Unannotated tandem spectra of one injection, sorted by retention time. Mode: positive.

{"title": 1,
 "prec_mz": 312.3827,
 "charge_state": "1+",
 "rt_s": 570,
 "mass": [91.0541, 149.0231, 151.0391, 161.1240, 165.0182, 166.8488, 168.9801, 279.3085, 310.1676],
 "intensity": [100, 55, 22, 2, 4, 2, 2, 2, 2]}

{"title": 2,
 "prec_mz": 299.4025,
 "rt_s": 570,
 "mass": [97.9468, 127.0652, 226.0622, 239.0339, 239.0709, 254.0573, 267.0649, 271.0596, 271.0959, 282.0529],
 "intensity": [6, 5, 14, 8, 14, 100, 25, 28, 31, 61]}

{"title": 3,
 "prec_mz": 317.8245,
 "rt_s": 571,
 "mass": [107.0492, 137.0593, 153.0542, 163.0384, 166.9991, 227.0672, 256.0627, 284.0576, 287.0536, 301.0619, 302.0681, 303.0703, 314.3585],
 "intensity": [4, 4, 4, 4, 4, 3, 20, 45, 4, 13, 100, 13, 3]}

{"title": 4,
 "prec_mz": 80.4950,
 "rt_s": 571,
 "mass": [58.1929, 59.1901, 68.4265],
 "intensity": [92, 94, 100]}

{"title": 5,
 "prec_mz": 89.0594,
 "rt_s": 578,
 "mass": [70.0649, 72.0442, 72.0804, 89.0597],
 "intensity": [70, 100, 32, 36]}

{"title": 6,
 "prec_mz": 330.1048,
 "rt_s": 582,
 "mass": [154.0622, 215.0700, 271.0596, 296.0688, 299.0542, 301.9203, 307.0908, 314.0779, 316.0574, 317.7967, 319.6747, 323.3780, 325.3123, 330.1037],
 "intensity": [52, 20, 74, 21, 55, 26, 25, 43, 19, 37, 23, 40, 26, 100]}

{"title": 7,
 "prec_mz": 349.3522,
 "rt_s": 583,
 "mass": [107.0489, 137.0594, 153.0184, 153.0541, 167.0336, 167.0699, 168.0369, 180.0415, 181.0491, 195.0648, 196.0701, 271.0597, 331.0776, 332.0834],
 "intensity": [12, 6, 11, 9, 100, 24, 9, 8, 48, 59, 7, 7, 16, 8]}

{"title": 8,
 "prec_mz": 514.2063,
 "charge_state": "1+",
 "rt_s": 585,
 "mass": [69.0335, 137.0596, 151.0404, 155.1768, 175.0753, 201.0550, 219.0646, 227.0694, 255.0646, 256.0686, 272.0669, 287.0910, 295.0966, 323.0889],
 "intensity": [62, 18, 3, 3, 43, 13, 12, 36, 54, 4, 4, 100, 6, 31]}

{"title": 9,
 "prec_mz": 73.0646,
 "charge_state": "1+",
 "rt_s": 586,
 "mass": [69.1591, 73.0644],
 "intensity": [15, 100]}

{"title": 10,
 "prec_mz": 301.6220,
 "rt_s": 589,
 "mass": [107.0486, 108.0523, 137.0232, 147.0437, 163.0385, 240.0686, 241.0496, 268.0627, 269.0434, 270.0470, 283.0598, 285.0670, 286.0451, 286.0728],
 "intensity": [35, 17, 28, 17, 17, 27, 57, 43, 100, 22, 20, 18, 14, 93]}

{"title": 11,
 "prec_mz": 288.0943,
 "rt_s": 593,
 "mass": [121.0645, 123.0438, 147.0438, 149.0595, 151.0387, 152.0421, 163.0387, 165.0546, 167.0700, 269.0804, 271.0959, 272.0673, 273.0706, 288.0941],
 "intensity": [2, 100, 4, 6, 82, 12, 4, 2, 60, 6, 13, 7, 2, 8]}

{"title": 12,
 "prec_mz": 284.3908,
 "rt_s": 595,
 "mass": [111.0443, 147.0437, 193.0646, 210.0686, 211.0754, 221.0592, 225.0906, 238.0610, 253.0853, 254.0930, 257.0802, 257.1167, 270.0528, 270.0887],
 "intensity": [2, 4, 2, 2, 4, 4, 41, 10, 100, 8, 57, 5, 9, 36]}

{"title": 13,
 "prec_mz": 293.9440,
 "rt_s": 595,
 "mass": [105.0182, 115.0388, 129.0180, 157.0493, 230.1716, 265.2008],
 "intensity": [2, 22, 17, 100, 2, 2]}

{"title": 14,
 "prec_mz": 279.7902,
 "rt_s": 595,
 "mass": [57.0701, 101.0600, 149.0231, 150.0264, 233.0812],
 "intensity": [9, 1, 100, 10, 1]}

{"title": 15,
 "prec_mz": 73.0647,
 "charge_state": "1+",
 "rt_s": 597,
 "mass": [56.3083, 73.0647],
 "intensity": [12, 100]}

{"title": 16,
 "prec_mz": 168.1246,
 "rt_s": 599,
 "mass": [79.0541, 109.0648, 124.0517, 137.0596, 137.8440, 138.0629, 139.0751, 140.0786, 151.0386, 152.0469, 165.0543, 166.0232, 166.0580, 168.1265],
 "intensity": [2, 5, 8, 100, 2, 24, 31, 8, 2, 3, 4, 2, 1, 2]}

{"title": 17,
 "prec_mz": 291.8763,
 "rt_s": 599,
 "mass": [123.0439, 124.0472, 125.0488, 150.0621, 153.0182, 154.0214, 155.0229, 163.0387, 164.0417, 165.0437, 167.0702, 168.0735, 169.0750, 273.1024],
 "intensity": [100, 81, 57, 5, 12, 12, 13, 25, 18, 23, 32, 44, 60, 17]}

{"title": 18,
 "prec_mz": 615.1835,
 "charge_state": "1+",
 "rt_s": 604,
 "mass": [107.0491, 137.0241, 137.0598, 149.0597, 151.0394, 151.0751, 152.0790, 155.1063, 167.0706, 181.0495, 285.0760, 299.0875, 315.0865, 434.9492],
 "intensity": [3, 4, 11, 10, 3, 100, 10, 2, 3, 13, 12, 12, 3, 2]}

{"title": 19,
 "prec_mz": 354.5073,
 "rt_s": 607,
 "mass": [121.0647, 137.0595, 151.0751, 205.1187, 295.8002],
 "intensity": [43, 21, 100, 4, 5]}

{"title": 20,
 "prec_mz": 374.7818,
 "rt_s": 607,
 "mass": [73.9387, 75.0258, 83.9165, 137.0596, 151.0753, 152.0789, 167.0696, 238.2508],
 "intensity": [5, 11, 5, 5, 100, 10, 6, 6]}

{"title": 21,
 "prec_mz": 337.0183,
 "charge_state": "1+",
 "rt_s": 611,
 "mass": [119.1284, 121.0646, 121.1130, 131.0490, 137.0594, 138.0631, 151.0751, 152.0790, 163.0753, 164.0785, 314.9341],
 "intensity": [2, 3, 1, 3, 44, 6, 100, 12, 33, 6, 1]}

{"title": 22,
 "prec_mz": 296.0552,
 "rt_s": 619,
 "mass": [50.9839, 152.8932, 157.0492, 158.0526, 171.1381, 172.1411, 187.8511, 237.0907],
 "intensity": [21, 26, 31, 36, 39, 100, 21, 30]}

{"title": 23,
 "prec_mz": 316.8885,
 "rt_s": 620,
 "mass": [135.0439, 137.0596, 147.0437, 151.0751, 163.0390, 179.0701, 255.0612, 257.1507, 275.1613, 276.1646, 283.0547, 289.1063, 298.2541, 301.0663],
 "intensity": [12, 47, 7, 100, 9, 6, 5, 6, 80, 18, 9, 5, 9, 17]}

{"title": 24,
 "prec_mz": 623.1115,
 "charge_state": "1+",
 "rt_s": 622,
 "mass": [70.9531, 77.0588, 78.9395, 151.0752, 269.0802, 301.0697, 323.0516, 323.0883, 340.2545, 354.1050, 455.2268],
 "intensity": [4, 5, 4, 12, 8, 11, 100, 41, 6, 5, 7]}

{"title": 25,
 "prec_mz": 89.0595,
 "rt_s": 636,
 "mass": [70.0650, 72.0443, 72.0809],
 "intensity": [61, 100, 19]}

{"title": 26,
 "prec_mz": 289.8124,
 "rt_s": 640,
 "mass": [75.0258, 105.0695, 121.0646, 123.0439, 124.0472, 133.0645, 137.0595, 139.0751, 151.0750, 152.0789, 163.0386, 167.0698, 179.1071, 271.0958],
 "intensity": [4, 4, 3, 100, 10, 7, 6, 16, 64, 13, 12, 34, 15, 4]}

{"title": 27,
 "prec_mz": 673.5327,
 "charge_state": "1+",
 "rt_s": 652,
 "mass": [75.0260, 76.0254, 93.0363, 117.0729, 164.1594, 191.9494, 212.7971, 286.2190, 304.2302, 328.2655, 329.2117, 361.0374, 449.2650, 611.3336],
 "intensity": [100, 3, 4, 38, 2, 2, 2, 13, 9, 5, 3, 3, 3, 3]}

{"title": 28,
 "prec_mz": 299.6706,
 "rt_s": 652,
 "mass": [107.0489, 137.0594, 138.0625, 151.0388, 152.0422, 161.0593, 162.0671, 175.0396, 177.0544, 238.0622, 259.1668, 266.0567, 284.0676, 285.0731],
 "intensity": [3, 94, 5, 100, 12, 9, 6, 13, 6, 4, 13, 7, 14, 8]}

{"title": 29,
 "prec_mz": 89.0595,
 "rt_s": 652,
 "mass": [61.9075, 70.0651, 72.0443, 72.0808],
 "intensity": [12, 87, 100, 33]}

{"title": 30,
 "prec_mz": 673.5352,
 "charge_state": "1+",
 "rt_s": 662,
 "mass": [75.0260, 76.0254, 89.0414, 93.0365, 117.0729, 284.2037, 286.2195, 304.2295, 328.2662, 360.2364],
 "intensity": [100, 4, 2, 6, 29, 2, 19, 8, 9, 1]}

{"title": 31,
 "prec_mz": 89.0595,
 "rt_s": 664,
 "mass": [70.0649, 72.0443, 72.0804, 76.9402],
 "intensity": [74, 100, 20, 10]}

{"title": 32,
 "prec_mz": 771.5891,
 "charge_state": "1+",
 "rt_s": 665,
 "mass": [57.9813, 63.0335, 75.0258, 149.0444, 167.0556, 286.2194, 328.2654, 360.2373, 361.2403, 509.9030],
 "intensity": [1, 1, 4, 49, 3, 12, 12, 100, 12, 2]}

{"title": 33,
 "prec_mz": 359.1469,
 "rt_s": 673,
 "mass": [75.0261, 87.0621, 105.0334, 115.0576, 117.0728, 118.0317, 131.0522, 163.0748, 200.2025, 220.2434, 256.2087, 286.2200, 304.2312, 309.7579],
 "intensity": [96, 7, 13, 8, 8, 13, 14, 100, 7, 8, 31, 14, 9, 8]}

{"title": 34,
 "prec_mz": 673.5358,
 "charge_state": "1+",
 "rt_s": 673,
 "mass": [75.0260, 76.0255, 89.0416, 93.0366, 117.0729, 240.2129, 284.2030, 286.2192, 287.2226, 304.2296, 328.2654],
 "intensity": [100, 3, 1, 6, 29, 1, 3, 17, 1, 10, 9]}

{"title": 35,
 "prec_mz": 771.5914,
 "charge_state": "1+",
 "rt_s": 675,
 "mass": [75.0259, 149.0447, 167.0551, 286.2193, 322.7462, 328.2665, 329.2697, 360.2376, 361.2389, 701.6399],
 "intensity": [5, 48, 4, 6, 1, 12, 1, 100, 12, 1]}

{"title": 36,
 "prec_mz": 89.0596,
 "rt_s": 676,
 "mass": [70.0651, 72.0443, 72.0807],
 "intensity": [81, 100, 27]}

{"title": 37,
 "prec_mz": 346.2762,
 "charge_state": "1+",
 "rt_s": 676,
 "mass": [75.0260, 76.0255, 76.0294, 89.0414, 93.0365, 117.0728, 230.2109, 242.2296, 260.2403, 286.2191, 287.2219, 304.2296, 305.2314],
 "intensity": [100, 3, 1, 2, 5, 15, 3, 5, 2, 59, 10, 14, 2]}

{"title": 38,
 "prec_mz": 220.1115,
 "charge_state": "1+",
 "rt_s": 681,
 "mass": [56.9379, 79.8978, 80.0540, 88.9169, 135.1171, 210.8971, 213.9001, 220.1115],
 "intensity": [5, 6, 6, 6, 8, 10, 11, 100]}

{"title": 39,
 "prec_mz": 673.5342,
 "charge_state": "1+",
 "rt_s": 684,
 "mass": [75.0260, 76.0255, 89.0415, 93.0365, 117.0729, 284.2047, 286.2194, 287.2222, 304.2303, 328.2661, 360.2369],
 "intensity": [100, 3, 2, 7, 34, 1, 19, 1, 8, 8, 2]}

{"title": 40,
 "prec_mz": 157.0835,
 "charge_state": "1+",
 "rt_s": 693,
 "mass": [66.0041, 74.9373, 75.0259, 102.0912, 103.1028, 109.0029, 115.9639, 119.0400, 121.0038, 142.1098, 147.1726, 148.9207, 157.0830],
 "intensity": [7, 12, 20, 65, 10, 9, 51, 16, 12, 14, 18, 17, 100]}

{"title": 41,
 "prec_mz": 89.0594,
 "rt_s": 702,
 "mass": [68.0253, 70.0650, 72.0442],
 "intensity": [18, 40, 100]}

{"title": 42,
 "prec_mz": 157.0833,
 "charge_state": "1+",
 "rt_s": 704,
 "mass": [75.0261, 78.0113, 79.0835, 102.0913, 106.1391, 115.9640, 157.0836],
 "intensity": [42, 5, 6, 39, 5, 26, 100]}

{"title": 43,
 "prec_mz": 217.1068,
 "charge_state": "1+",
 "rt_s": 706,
 "mass": [83.0488, 111.0439, 155.0701, 173.0807, 217.1051],
 "intensity": [25, 40, 86, 81, 100]}

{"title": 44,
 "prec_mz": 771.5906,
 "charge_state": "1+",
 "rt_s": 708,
 "mass": [75.0261, 149.0448, 150.0456, 151.0237, 167.0555, 286.2200, 304.2305, 328.2658, 360.2375, 361.2388],
 "intensity": [5, 48, 1, 3, 7, 8, 2, 15, 100, 14]}

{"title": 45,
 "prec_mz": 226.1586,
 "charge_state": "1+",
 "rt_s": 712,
 "mass": [57.0702, 74.9374, 75.0691, 98.9610, 99.9690, 114.9560, 115.9640, 117.9799, 143.9586, 186.2211, 195.0137, 211.9181, 219.1725, 226.1586],
 "intensity": [4, 6, 3, 5, 13, 34, 6, 13, 28, 100, 3, 4, 3, 69]}

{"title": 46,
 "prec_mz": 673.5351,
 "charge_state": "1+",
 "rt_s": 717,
 "mass": [75.0259, 76.0255, 77.0228, 89.0414, 93.0364, 117.0727, 284.2057, 286.2188, 287.2216, 304.2293, 305.2325, 328.2657, 360.2372],
 "intensity": [100, 3, 1, 2, 6, 31, 2, 18, 2, 9, 1, 9, 2]}

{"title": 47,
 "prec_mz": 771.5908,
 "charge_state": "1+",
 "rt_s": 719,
 "mass": [75.0260, 117.0726, 149.0446, 150.0446, 167.0546, 286.2191, 304.2298, 328.2650, 360.2371, 361.2396],
 "intensity": [5, 1, 47, 3, 5, 6, 2, 16, 100, 13]}

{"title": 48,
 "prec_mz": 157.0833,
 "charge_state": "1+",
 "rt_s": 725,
 "mass": [51.0461, 60.0180, 63.9989, 75.0259, 102.0912, 106.8961, 114.9744, 115.9641, 131.0126, 157.0835],
 "intensity": [3, 3, 3, 4, 34, 4, 4, 16, 4, 100]}

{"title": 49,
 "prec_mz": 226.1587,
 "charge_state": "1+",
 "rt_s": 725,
 "mass": [59.0013, 71.0855, 88.9602, 98.0280, 98.9612, 99.9689, 104.0348, 114.9561, 115.9639, 117.9796, 140.9652, 143.9594, 186.2214, 226.1589],
 "intensity": [4, 5, 4, 3, 4, 21, 4, 33, 15, 9, 4, 27, 100, 76]}

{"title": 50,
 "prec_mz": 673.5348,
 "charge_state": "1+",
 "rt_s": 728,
 "mass": [75.0259, 76.0255, 76.0293, 77.0227, 89.0415, 93.0365, 117.0728, 240.2142, 284.2047, 285.2075, 286.2194, 287.2227, 304.2303, 328.2651],
 "intensity": [100, 5, 2, 2, 2, 7, 29, 3, 3, 2, 15, 2, 8, 7]}

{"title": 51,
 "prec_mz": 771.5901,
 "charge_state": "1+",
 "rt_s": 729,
 "mass": [75.0260, 149.0447, 150.0449, 151.0240, 167.0549, 286.2194, 304.2296, 328.2656, 329.2696, 360.2373, 361.2401],
 "intensity": [5, 48, 2, 3, 6, 7, 3, 13, 2, 100, 13]}

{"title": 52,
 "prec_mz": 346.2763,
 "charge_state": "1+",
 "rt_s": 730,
 "mass": [71.9674, 75.0259, 93.0364, 117.0726, 264.0811, 277.0416, 286.2188, 287.2213, 290.9895, 294.1797, 295.8594, 299.1303, 304.2292, 314.8030],
 "intensity": [10, 100, 10, 16, 6, 14, 61, 6, 17, 6, 12, 8, 27, 6]}

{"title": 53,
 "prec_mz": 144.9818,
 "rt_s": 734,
 "mass": [62.9291, 98.0453, 98.9944, 100.9352, 101.9285, 102.9286, 102.9363, 103.9553, 104.9894, 104.9974, 106.0445, 107.1140, 121.9658, 131.9616],
 "intensity": [14, 8, 10, 8, 22, 8, 26, 100, 23, 8, 19, 6, 32, 6]}

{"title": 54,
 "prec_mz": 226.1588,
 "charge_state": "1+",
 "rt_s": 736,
 "mass": [54.0395, 57.0699, 57.9142, 66.0733, 76.0425, 98.9613, 99.9689, 114.9563, 115.9643, 143.9588, 161.9685, 186.2215, 226.1583],
 "intensity": [4, 8, 4, 5, 4, 6, 7, 11, 9, 28, 6, 100, 51]}

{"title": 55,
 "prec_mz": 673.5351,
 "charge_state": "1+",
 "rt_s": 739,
 "mass": [75.0260, 76.0255, 77.0228, 89.0417, 93.0365, 117.0728, 240.2157, 284.2047, 285.2070, 286.2189, 287.2216, 302.2151, 304.2296, 328.2649],
 "intensity": [100, 4, 2, 2, 8, 32, 2, 3, 2, 18, 2, 2, 8, 7]}

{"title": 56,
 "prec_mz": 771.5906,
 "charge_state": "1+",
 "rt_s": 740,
 "mass": [75.0260, 117.0727, 149.0448, 150.0451, 151.0241, 167.0555, 286.2190, 304.2289, 328.2656, 329.2686, 360.2373, 361.2394],
 "intensity": [5, 2, 48, 2, 2, 5, 9, 2, 14, 1, 100, 12]}

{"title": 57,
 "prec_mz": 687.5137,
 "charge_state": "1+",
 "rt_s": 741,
 "mass": [75.0260, 77.9134, 93.0361, 117.0727, 188.0261, 192.0252, 286.2210, 322.1820, 328.2686],
 "intensity": [100, 3, 4, 30, 4, 4, 13, 4, 5]}

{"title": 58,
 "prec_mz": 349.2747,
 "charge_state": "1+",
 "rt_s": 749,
 "mass": [75.0260, 76.0255, 77.0226, 88.0604, 95.0330, 230.2111, 231.2155, 287.2257, 288.2188, 306.2307],
 "intensity": [91, 14, 59, 8, 10, 100, 15, 8, 16, 11]}

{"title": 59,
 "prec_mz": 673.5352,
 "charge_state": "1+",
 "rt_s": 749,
 "mass": [75.0260, 76.0255, 76.0294, 77.0229, 89.0417, 93.0365, 117.0728, 240.2147, 284.2056, 286.2194, 287.2234, 304.2301, 328.2658, 360.2393],
 "intensity": [100, 4, 1, 2, 2, 7, 30, 2, 2, 16, 2, 8, 7, 2]}

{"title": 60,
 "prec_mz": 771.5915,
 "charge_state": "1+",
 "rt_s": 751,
 "mass": [75.0260, 149.0446, 167.0555, 286.2193, 304.2289, 328.2656, 360.2369, 361.2394, 420.2898, 501.6962, 512.8204, 518.8983, 631.8911, 663.8834],
 "intensity": [5, 45, 7, 8, 1, 14, 100, 12, 1, 1, 2, 1, 2, 2]}

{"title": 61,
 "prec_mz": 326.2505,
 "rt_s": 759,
 "mass": [75.0260, 98.9842, 117.0731, 180.0396, 240.2145, 284.2038, 302.2136],
 "intensity": [100, 4, 15, 5, 31, 20, 8]}

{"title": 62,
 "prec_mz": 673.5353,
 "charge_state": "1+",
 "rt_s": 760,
 "mass": [75.0260, 76.0255, 76.0293, 77.0229, 89.0417, 93.0367, 117.0729, 241.2171, 284.2042, 286.2195, 287.2232, 304.2296, 328.2657, 360.2360],
 "intensity": [100, 4, 1, 2, 3, 7, 33, 2, 2, 17, 2, 8, 9, 1]}

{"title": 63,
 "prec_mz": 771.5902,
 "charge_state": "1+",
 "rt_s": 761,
 "mass": [75.0260, 117.0726, 149.0447, 150.0446, 151.0236, 167.0553, 286.2188, 304.2286, 328.2657, 329.2682, 360.2375, 361.2395],
 "intensity": [5, 1, 48, 2, 1, 6, 8, 2, 14, 2, 100, 13]}

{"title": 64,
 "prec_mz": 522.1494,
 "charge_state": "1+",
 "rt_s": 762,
 "mass": [59.0001, 59.0463, 65.8858, 73.0466, 124.8362, 128.9074, 149.0445, 247.0492, 281.0507, 298.2964, 299.0637, 459.3380, 465.7160, 479.0606],
 "intensity": [5, 5, 5, 10, 8, 9, 43, 10, 100, 10, 54, 13, 12, 13]}

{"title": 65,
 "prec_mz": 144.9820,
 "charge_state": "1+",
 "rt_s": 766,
 "mass": [62.9291, 97.1099, 98.0462, 99.9588, 100.9363, 101.9289, 102.9288, 102.9364, 103.9553, 104.9891, 104.9970, 106.0427, 107.1133, 121.9659],
 "intensity": [14, 7, 7, 6, 12, 18, 7, 20, 100, 16, 9, 15, 9, 32]}

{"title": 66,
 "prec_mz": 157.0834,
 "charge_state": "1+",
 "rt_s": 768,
 "mass": [56.0205, 102.0912, 115.9639, 157.0833],
 "intensity": [4, 29, 5, 100]}

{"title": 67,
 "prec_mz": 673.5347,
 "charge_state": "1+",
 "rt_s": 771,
 "mass": [69.0918, 71.9675, 75.0259, 76.9576, 78.9594, 93.0366, 115.8481, 115.8570, 117.0727, 286.2195, 304.2300, 328.2644, 475.0684, 554.1127],
 "intensity": [5, 7, 100, 5, 4, 7, 5, 4, 31, 17, 9, 7, 3, 4]}

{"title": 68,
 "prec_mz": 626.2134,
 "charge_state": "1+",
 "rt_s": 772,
 "mass": [73.0467, 149.0450, 207.0328, 223.0633, 225.0439, 227.0232, 268.9774, 281.0506, 285.0106, 286.0084, 299.0621, 341.0157, 355.0686, 359.0279],
 "intensity": [100, 10, 8, 81, 25, 8, 30, 58, 72, 8, 31, 14, 93, 12]}

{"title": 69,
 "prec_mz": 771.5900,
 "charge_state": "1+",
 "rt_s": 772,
 "mass": [75.0258, 149.0446, 150.0449, 151.0241, 167.0552, 286.2186, 304.2293, 328.2658, 329.2684, 360.2372, 361.2384],
 "intensity": [4, 47, 2, 2, 7, 8, 3, 15, 3, 100, 12]}

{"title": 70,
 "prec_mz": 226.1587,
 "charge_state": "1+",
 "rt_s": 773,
 "mass": [55.0405, 57.0700, 77.0089, 83.0205, 91.0247, 103.1026, 114.9561, 115.9636, 143.9590, 186.2212, 226.1590],
 "intensity": [5, 5, 5, 5, 5, 5, 9, 7, 11, 100, 66]}

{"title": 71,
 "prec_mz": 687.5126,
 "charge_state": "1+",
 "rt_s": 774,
 "mass": [75.0259, 93.0364, 117.0729, 286.2196, 304.2324, 328.2653, 339.1732, 360.2389, 394.0856, 504.7509],
 "intensity": [100, 5, 39, 15, 3, 5, 3, 4, 4, 4]}

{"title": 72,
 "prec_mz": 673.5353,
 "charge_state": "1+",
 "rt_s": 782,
 "mass": [75.0260, 76.0254, 76.0294, 77.0229, 93.0363, 117.0728, 286.2192, 287.2230, 304.2300, 328.2659, 360.2396],
 "intensity": [100, 3, 2, 1, 5, 29, 17, 2, 8, 7, 2]}

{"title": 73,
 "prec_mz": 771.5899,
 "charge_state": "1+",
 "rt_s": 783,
 "mass": [149.0446, 317.8954, 328.2661, 335.0836, 341.1113, 347.3032, 353.6689, 360.2372, 361.2404, 366.9839, 373.9027, 381.0202, 388.3406, 395.8753],
 "intensity": [45, 6, 15, 11, 17, 16, 12, 100, 14, 8, 6, 6, 10, 6]}

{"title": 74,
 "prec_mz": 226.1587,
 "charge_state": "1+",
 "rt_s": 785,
 "mass": [53.8924, 57.0700, 65.8837, 87.9541, 114.9561, 116.9725, 140.9733, 143.9589, 186.2215, 226.1584],
 "intensity": [4, 5, 5, 5, 23, 5, 5, 14, 100, 50]}

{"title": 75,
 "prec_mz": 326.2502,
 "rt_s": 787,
 "mass": [52.5232, 71.8566, 75.0259, 122.1981, 240.2147],
 "intensity": [5, 8, 100, 10, 17]}

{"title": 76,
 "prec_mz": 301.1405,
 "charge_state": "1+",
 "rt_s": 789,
 "mass": [72.8828, 75.0260, 101.0102, 126.8930, 137.0594, 153.0545, 227.1387, 240.2138],
 "intensity": [10, 46, 10, 12, 29, 100, 13, 20]}

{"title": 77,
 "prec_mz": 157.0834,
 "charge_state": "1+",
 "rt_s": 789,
 "mass": [59.9666, 77.8746, 102.0912, 157.0835],
 "intensity": [5, 6, 15, 100]}

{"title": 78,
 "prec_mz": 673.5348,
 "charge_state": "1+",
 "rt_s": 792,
 "mass": [75.0260, 76.0255, 76.0295, 77.0229, 89.0418, 93.0366, 117.0729, 284.2042, 286.2194, 287.2244, 304.2305, 328.2657],
 "intensity": [100, 3, 2, 2, 2, 7, 35, 2, 19, 2, 7, 9]}

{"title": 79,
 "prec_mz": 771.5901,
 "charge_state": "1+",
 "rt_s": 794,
 "mass": [75.0259, 81.0099, 100.8932, 149.0449, 150.0449, 167.0555, 215.1912, 238.0021, 286.2202, 328.2658, 334.8544, 360.2379, 361.2381, 474.2602],
 "intensity": [5, 1, 1, 40, 2, 3, 1, 1, 7, 17, 1, 100, 10, 1]}

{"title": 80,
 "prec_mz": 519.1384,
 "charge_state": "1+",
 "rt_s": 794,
 "mass": [73.0467, 149.0448, 167.0552, 221.0838, 225.0423, 272.1157, 281.0508, 282.0518, 283.3524, 295.2985, 299.0617, 326.9658, 341.0179, 344.9756],
 "intensity": [38, 71, 10, 19, 9, 4, 100, 5, 5, 4, 46, 8, 4, 18]}

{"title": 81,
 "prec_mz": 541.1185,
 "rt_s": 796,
 "mass": [149.0447, 150.0444, 151.0412, 281.0510, 282.0513, 283.0484, 284.0493, 285.0466, 300.0609, 301.0585, 302.0591, 303.0565, 419.0323, 541.1198],
 "intensity": [49, 21, 35, 22, 30, 89, 46, 48, 17, 56, 27, 28, 26, 100]}

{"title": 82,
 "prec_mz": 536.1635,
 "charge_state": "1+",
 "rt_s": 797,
 "mass": [73.0467, 149.0447, 167.0553, 221.0842, 223.0634, 225.0430, 281.0507, 282.0513, 299.0613, 300.0621, 326.9650, 341.0166, 344.9755, 415.0372],
 "intensity": [20, 64, 6, 15, 8, 4, 100, 11, 45, 5, 8, 8, 12, 4]}

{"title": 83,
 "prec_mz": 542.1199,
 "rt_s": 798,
 "mass": [149.0450, 150.0441, 151.0414, 282.0506, 283.0486, 284.0492, 285.0478, 286.0485, 301.0588, 302.0597, 303.0564, 348.9711, 420.0349, 542.1210],
 "intensity": [13, 7, 12, 7, 21, 20, 18, 7, 12, 14, 11, 6, 6, 100]}

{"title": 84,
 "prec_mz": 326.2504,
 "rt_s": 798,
 "mass": [50.9426, 63.0468, 75.0260, 117.0728, 217.7678, 240.2141, 284.2035],
 "intensity": [6, 5, 100, 11, 8, 36, 10]}

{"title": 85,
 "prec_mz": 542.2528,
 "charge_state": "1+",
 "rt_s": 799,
 "mass": [73.0466, 149.0449, 150.0455, 151.0410, 224.0829, 282.0521, 283.0475, 284.0490, 285.0465, 286.0477, 301.0599, 302.0589, 303.0579, 348.9737],
 "intensity": [35, 49, 39, 71, 11, 34, 81, 100, 65, 28, 27, 47, 28, 14]}

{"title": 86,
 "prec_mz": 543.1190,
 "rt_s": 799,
 "mass": [149.0451, 150.0445, 151.0414, 283.0499, 284.0501, 285.0466, 286.0486, 302.0598, 303.0586, 304.0601, 348.9734, 421.0331, 528.7740, 543.1191],
 "intensity": [5, 2, 5, 6, 7, 8, 5, 2, 7, 3, 2, 2, 1, 100]}

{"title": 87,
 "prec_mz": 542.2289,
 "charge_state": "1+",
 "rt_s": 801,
 "mass": [73.0466, 75.0435, 149.0449, 150.0450, 151.0414, 223.0830, 282.0511, 283.0478, 284.0492, 285.0462, 286.0478, 301.0594, 302.0591, 303.0576],
 "intensity": [46, 14, 74, 49, 100, 14, 26, 94, 85, 80, 43, 64, 55, 45]}

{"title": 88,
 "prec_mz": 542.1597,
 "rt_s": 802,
 "mass": [149.0448, 150.0444, 151.0410, 282.0508, 283.0483, 284.0488, 285.0468, 286.0475, 301.0583, 302.0585, 303.0566, 304.0580, 349.9700, 420.0341],
 "intensity": [58, 34, 61, 36, 97, 100, 75, 40, 55, 65, 51, 26, 30, 30]}

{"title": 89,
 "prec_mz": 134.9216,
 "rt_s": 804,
 "mass": [67.0420, 73.0646, 89.0591, 104.9687],
 "intensity": [5, 100, 17, 7]}

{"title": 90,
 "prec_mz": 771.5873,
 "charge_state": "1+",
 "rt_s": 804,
 "mass": [149.0445, 150.8269, 347.3073, 353.6888, 360.2372, 366.9684, 535.6034, 547.8640, 560.5472, 601.2550, 615.8547, 646.6851, 697.3439, 715.5670],
 "intensity": [49, 18, 19, 41, 100, 37, 15, 15, 15, 16, 17, 15, 19, 18]}

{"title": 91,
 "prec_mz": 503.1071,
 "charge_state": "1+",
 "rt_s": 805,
 "mass": [73.0467, 100.8903, 149.0447, 157.0837, 157.9043, 221.0846, 239.0941, 267.7592, 281.0505, 287.1982, 299.0607, 313.9937, 344.9772, 465.2486],
 "intensity": [39, 5, 86, 7, 5, 8, 6, 5, 100, 6, 52, 7, 10, 7]}

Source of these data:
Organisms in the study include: Aspergillaceae sp., Meruliaceae sp.
Acquired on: Q Exactive Plus
Study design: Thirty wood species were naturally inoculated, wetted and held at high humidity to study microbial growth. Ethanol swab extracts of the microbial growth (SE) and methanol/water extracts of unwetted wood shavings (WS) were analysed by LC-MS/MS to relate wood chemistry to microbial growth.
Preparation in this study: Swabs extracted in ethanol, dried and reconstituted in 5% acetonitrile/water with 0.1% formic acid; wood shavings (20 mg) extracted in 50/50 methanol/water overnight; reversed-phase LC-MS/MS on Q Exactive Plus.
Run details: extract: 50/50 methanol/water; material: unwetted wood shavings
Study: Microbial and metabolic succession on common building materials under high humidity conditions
